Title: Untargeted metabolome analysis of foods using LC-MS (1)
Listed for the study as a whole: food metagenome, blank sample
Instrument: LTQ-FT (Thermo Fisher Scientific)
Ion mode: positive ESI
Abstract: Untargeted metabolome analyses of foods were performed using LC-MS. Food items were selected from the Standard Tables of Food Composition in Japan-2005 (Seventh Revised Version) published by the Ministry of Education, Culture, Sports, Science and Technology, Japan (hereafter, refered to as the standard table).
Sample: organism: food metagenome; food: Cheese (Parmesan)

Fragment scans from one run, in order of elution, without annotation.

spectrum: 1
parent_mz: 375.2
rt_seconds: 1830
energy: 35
moz: [244.0,357.2,358.1,226.1,216.0]
i: [100,18,17,15,4]

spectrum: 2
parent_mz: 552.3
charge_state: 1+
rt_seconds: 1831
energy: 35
moz: [406.3,258.1,436.3,276.1,277.1,249.2,534.3,240.2,241.2,437.4,535.4,469.3,223.0,389.4,378.2,293.3,506.8,417.7,462.4,194.8,516.4,212.2,524.9,522.1,414.2,377.2,242.0,514.6]
i: [100,83,61,58,39,31,27,26,21,14,11,9,9,8,7,6,6,6,6,6,5,5,5,4,3,3,3,3]

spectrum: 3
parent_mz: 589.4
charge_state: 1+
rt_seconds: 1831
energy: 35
moz: [476.4,572.4,458.4,571.3,372.3,545.4,441.3,271.2,546.4,241.2,328.3,554.5,559.6,477.5,354.3]
i: [100,36,13,11,6,6,3,3,3,3,2,2,2,2,2]

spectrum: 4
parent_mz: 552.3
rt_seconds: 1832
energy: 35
moz: [406.3,258.1,436.3,276.1,277.1,534.2,249.1,437.3,240.2,241.1,223.2,389.1,387.4,517.6,508.0,535.5,195.0,490.1,516.6,388.1,543.9,353.0]
i: [100,62,48,42,40,20,19,18,14,11,8,4,3,3,3,3,3,3,2,2,2,2]

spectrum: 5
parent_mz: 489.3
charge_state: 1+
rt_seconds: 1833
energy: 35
moz: [247.1,342.2,324.1,471.0,243.0,148.0,472.0,296.2,453.1,358.4,341.6,229.0,215.2,260.2,225.1,418.3,244.1,246.2,452.4,454.2,297.3,359.3,406.3,424.6,201.1,230.4,376.5,343.3]
i: [100,81,70,39,27,22,18,11,10,8,7,7,6,6,5,5,5,4,3,3,3,3,3,2,2,2,2,2]

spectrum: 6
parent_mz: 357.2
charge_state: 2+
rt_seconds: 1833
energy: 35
moz: [486.3,566.5,228.3,348.3,453.4,147.9,261.1,487.5,339.3,340.1,389.3,283.6,129.1,183.1,325.4,567.5,468.6,227.2]
i: [100,72,32,29,18,12,10,8,7,6,6,6,5,3,3,2,2,2]

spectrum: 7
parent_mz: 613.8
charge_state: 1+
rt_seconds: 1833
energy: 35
moz: [422.3,423.4,595.8,550.4,413.2,473.3,596.6,446.0,315.3,333.2,569.2,386.3,605.3,296.2,382.5,424.3,261.3,232.3,359.0,526.6,217.1,491.3,390.8,467.9,331.3,441.2,411.2,406.5]
i: [100,60,55,45,30,30,28,26,25,22,22,21,20,19,19,17,17,16,16,16,15,14,14,14,13,13,13,12]

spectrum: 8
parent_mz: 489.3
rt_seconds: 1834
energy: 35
moz: [247.1,342.1,324.1,471.3,243.1,296.1,148.0,229.1,453.2,470.7,472.2,359.2,260.4,389.1,297.2,274.3,244.4,480.0,320.2,259.6,329.4,241.0,455.4]
i: [100,77,51,41,25,18,12,11,11,10,9,6,4,4,3,3,3,3,2,2,2,2,2]

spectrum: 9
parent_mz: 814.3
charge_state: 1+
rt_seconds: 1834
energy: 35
moz: [796.2,521.2,794.2,318.3,738.4,796.8,778.4,497.2,449.2,597.3,721.6,585.1,529.5,425.5,460.5,658.3,314.0,276.2,683.3,648.6,726.4,380.9,539.4]
i: [100,73,51,48,23,18,18,17,14,13,12,11,11,9,8,8,7,6,5,5,4,4,3]

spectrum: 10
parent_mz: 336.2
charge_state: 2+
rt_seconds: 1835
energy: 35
moz: [327.9,372.3,300.1,485.4,272.2]
i: [100,7,4,3,2]

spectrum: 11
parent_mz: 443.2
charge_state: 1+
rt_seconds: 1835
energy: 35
moz: [434.6,229.2,435.5,231.1,244.2,232.0,426.1,379.4,345.3,432.8,428.4,347.1,380.7,414.2,365.2,396.4,427.8,296.8,432.0,264.1,369.6,436.4,438.0,417.2,389.9,430.4,407.8,398.5]
i: [100,83,40,39,19,16,15,10,9,9,7,7,7,6,6,5,5,4,4,4,4,3,3,3,3,3,3,2]

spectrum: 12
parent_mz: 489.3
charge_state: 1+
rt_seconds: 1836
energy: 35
moz: [247.1,342.2,324.1,471.1,243.2,148.1,453.2,296.1,472.0,225.2,357.7,389.4,259.2,260.2,229.2,445.5]
i: [100,71,57,53,19,18,12,11,9,7,3,3,3,3,2,2]
